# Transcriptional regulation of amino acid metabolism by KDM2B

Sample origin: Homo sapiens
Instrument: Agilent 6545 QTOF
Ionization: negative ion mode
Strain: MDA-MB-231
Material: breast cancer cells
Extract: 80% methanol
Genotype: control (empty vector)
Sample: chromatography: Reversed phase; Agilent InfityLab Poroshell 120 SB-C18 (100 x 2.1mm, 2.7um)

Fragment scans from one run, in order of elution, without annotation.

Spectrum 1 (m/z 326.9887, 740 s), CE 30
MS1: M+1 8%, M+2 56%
(69.9676 15%), (238.9922 5%), (242.9839 100%), (243.9894 5%), (246.9993 4%), (262.9906 6%), (266.9846 20%), (278.9885 4%), (286.9883 13%), (306.9795 6%), (326.9869 8%)

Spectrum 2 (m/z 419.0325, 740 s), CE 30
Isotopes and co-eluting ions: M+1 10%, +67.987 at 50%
(146.9879 9%), (175.0874 8%), (204.9881 10%), (227.9093 9%), (228.9900 22%), (234.9989 19%), (248.9959 12%), (255.0059 100%), (264.9923 13%), (266.9863 40%), (269.0731 9%), (271.0008 10%), (275.0092 65%), (294.9819 61%), (298.9966 19%), (314.9893 23%), (327.1159 30%), (399.0063 9%)

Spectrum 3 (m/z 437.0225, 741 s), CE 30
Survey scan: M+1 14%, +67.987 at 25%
(70.0776 29%), (158.9190 6%), (223.0033 6%), (252.9899 12%), (266.9879 17%), (272.9963 100%), (273.7552 6%), (293.0022 82%), (304.9844 7%), (313.0115 37%), (316.9870 9%), (332.9792 11%)

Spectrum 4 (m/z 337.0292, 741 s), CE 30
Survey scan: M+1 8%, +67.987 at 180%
(102.0730 13%), (170.9878 16%), (186.9994 14%), (193.0076 51%), (198.9823 21%), (204.9880 27%), (213.0144 86%), (220.9829 12%), (228.9900 29%), (232.9850 94%), (236.9968 27%), (248.9978 61%), (252.9899 23%), (256.9817 100%), (266.9879 15%), (276.9871 88%), (296.9988 86%), (316.9820 79%)

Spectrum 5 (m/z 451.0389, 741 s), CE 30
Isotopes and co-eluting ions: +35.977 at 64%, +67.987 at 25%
(92.9215 15%), (246.9993 21%), (267.0043 84%), (278.9841 28%), (287.0125 100%), (298.9916 24%), (306.9795 97%), (326.9869 53%), (401.8258 14%), (449.3323 14%)

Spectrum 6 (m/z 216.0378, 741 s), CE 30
(86.0083 5%), (153.1270 44%), (154.1312 8%), (197.1185 100%), (198.1199 21%), (216.0383 51%)

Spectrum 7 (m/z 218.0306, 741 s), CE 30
(72.0851 1%), (86.0084 3%), (87.0051 6%), (131.0122 1%), (144.0313 1%), (145.0284 1%), (172.0272 4%), (173.0246 4%), (178.9926 1%), (198.9983 1%), (200.0194 2%), (201.0158 1%), (218.0310 100%)

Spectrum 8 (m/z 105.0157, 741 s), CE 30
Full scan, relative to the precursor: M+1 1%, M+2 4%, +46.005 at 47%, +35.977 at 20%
(52.9583 46%), (57.3162 51%), (62.1834 52%), (71.6828 100%), (77.7503 44%), (102.1817 57%)

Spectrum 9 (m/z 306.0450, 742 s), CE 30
(130.0165 14%), (131.0121 20%), (173.0267 13%), (174.0241 95%), (175.0191 100%), (216.9904 9%), (226.9917 7%), (244.0292 10%), (244.9829 12%), (246.9993 9%), (261.0436 6%), (262.0381 18%), (263.0351 7%), (264.9909 11%), (266.9865 43%), (287.0394 27%), (288.0334 67%), (289.0320 22%)

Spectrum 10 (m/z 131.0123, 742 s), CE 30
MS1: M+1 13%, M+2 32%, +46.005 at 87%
(69.9543 91%), (73.9358 100%), (79.7789 84%), (92.5024 98%), (101.3162 99%)

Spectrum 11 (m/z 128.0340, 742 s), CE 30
(56.4113 25%), (59.2440 26%), (61.5492 26%), (69.5405 25%), (71.6995 53%), (128.0344 100%)

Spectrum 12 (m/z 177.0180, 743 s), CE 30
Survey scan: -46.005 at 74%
(70.9527 35%), (78.9574 11%), (92.9944 100%), (113.0004 92%), (115.0190 13%), (131.0151 41%), (132.0122 38%), (146.9609 11%), (147.9630 13%), (177.0194 34%)

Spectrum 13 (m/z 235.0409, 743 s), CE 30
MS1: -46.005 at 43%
(102.0036 17%), (102.9997 100%), (103.9190 12%), (105.0158 8%), (130.9938 9%), (150.9999 8%), (158.0108 15%), (159.0067 25%), (166.9917 7%), (174.0242 13%), (174.9995 6%), (188.0394 18%), (189.0358 39%), (191.1067 7%), (194.9862 23%), (214.9940 54%), (217.0328 35%), (218.0313 43%)

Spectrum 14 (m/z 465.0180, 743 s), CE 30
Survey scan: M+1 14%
(72.9555 15%), (83.0035 20%), (135.0786 17%), (231.8631 19%), (261.0156 23%), (272.9963 35%), (280.9837 40%), (293.0027 29%), (300.9927 100%), (320.9966 82%), (340.9993 36%), (418.1606 19%), (445.0003 20%)

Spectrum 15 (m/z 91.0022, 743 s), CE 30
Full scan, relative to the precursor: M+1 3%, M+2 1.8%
(55.0244 45%), (55.6810 45%), (58.7386 54%), (63.9780 45%), (65.7325 45%), (71.3340 100%)

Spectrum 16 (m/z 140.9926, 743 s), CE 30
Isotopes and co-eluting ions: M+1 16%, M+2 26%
(60.7406 21%), (70.0248 100%), (96.3114 22%), (100.5937 20%), (103.3247 24%), (103.6402 21%)

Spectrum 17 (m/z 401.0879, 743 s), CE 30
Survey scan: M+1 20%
(121.0280 100%), (122.0320 3%), (225.0547 13%), (228.9900 3%), (237.0141 7%), (248.9959 4%), (256.9828 10%), (276.9891 14%), (296.9955 10%), (313.0730 84%), (314.0738 9%), (340.9873 5%), (357.0665 15%), (383.0372 7%), (401.0857 6%)

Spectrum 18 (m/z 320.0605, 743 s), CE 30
(131.0123 39%), (174.0244 87%), (175.0195 100%), (188.0394 49%), (189.0363 56%), (214.9942 55%), (216.9904 48%), (232.9850 74%), (236.9968 50%), (238.9922 49%), (240.9881 42%), (254.9864 66%), (258.9995 40%), (260.9956 60%), (278.9815 91%), (281.0060 40%), (298.9916 66%), (302.0500 75%)

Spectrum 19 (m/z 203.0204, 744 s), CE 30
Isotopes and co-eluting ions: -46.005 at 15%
(129.0199 6%), (130.0152 16%), (157.0152 31%), (158.0108 100%), (182.9857 4%)

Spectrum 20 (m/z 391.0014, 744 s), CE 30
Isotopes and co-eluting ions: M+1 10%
(247.0214 4%), (264.9882 4%), (266.9874 100%), (267.9879 5%), (286.9930 44%), (290.9867 5%), (306.9999 7%), (310.9769 4%), (330.9826 5%)

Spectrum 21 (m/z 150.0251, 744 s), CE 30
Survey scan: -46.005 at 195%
(104.0195 57%), (105.0159 100%), (107.0486 6%), (119.8446 5%), (130.0152 22%), (131.0126 40%)

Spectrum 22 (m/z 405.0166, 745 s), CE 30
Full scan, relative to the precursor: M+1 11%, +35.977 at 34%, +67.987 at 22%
(69.9543 15%), (137.9621 5%), (171.8521 4%), (204.9880 5%), (240.9881 36%), (254.9853 20%), (260.9952 96%), (276.9926 6%), (278.9841 7%), (281.0013 100%), (282.0051 7%), (284.9796 8%), (296.9961 5%), (301.0090 22%), (304.9844 12%), (324.9938 9%), (345.0061 5%), (360.9139 5%)

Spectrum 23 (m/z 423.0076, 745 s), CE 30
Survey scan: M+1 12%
(72.9567 4%), (76.9924 4%), (129.9843 5%), (144.0264 5%), (180.9322 4%), (235.2519 4%), (248.9959 14%), (256.9831 5%), (278.9838 100%), (298.9915 80%), (314.9893 7%), (318.9986 21%), (342.9789 6%), (362.9910 5%)

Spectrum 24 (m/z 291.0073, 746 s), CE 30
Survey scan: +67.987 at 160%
(129.0198 18%), (130.0163 71%), (131.0124 90%), (144.0313 31%), (145.0286 74%), (166.9917 18%), (186.9995 100%), (204.9880 29%), (207.0043 44%), (217.0328 17%), (218.0310 27%), (227.0112 14%), (230.9882 26%), (244.0292 20%), (245.0230 30%), (247.0582 13%), (250.9942 42%), (270.9760 65%)

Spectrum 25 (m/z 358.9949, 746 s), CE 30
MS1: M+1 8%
(254.9860 100%), (255.9896 5%), (274.9910 13%), (278.9860 13%), (298.9916 8%), (314.0318 3%), (315.0265 5%), (318.9769 4%), (338.9894 6%)

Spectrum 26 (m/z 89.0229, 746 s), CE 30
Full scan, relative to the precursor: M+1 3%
(60.9915 4%), (70.1307 21%), (89.0232 100%)

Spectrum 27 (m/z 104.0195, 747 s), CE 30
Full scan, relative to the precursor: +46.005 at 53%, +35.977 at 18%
(54.0006 59%), (71.9911 100%)

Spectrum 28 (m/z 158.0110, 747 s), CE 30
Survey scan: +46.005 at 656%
(86.9928 4%), (92.9947 7%), (97.0644 7%), (102.9878 11%), (113.0600 5%), (114.9874 11%), (129.0198 7%), (130.0165 100%), (131.0121 88%), (158.0108 24%)

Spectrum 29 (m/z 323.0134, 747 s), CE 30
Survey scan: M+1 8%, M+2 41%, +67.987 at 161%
(92.9938 7%), (112.9848 9%), (154.9915 14%), (174.9973 9%), (192.9873 24%), (198.9986 55%), (214.9912 10%), (216.9902 52%), (217.9913 9%), (219.0051 61%), (234.9989 10%), (239.0098 20%), (242.9876 30%), (254.9859 33%), (262.9947 31%), (282.9796 100%), (302.9886 28%), (316.7088 7%)

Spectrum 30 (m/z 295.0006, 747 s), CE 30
(419.9997 96%), (512.1500 100%), (686.7784 94%)
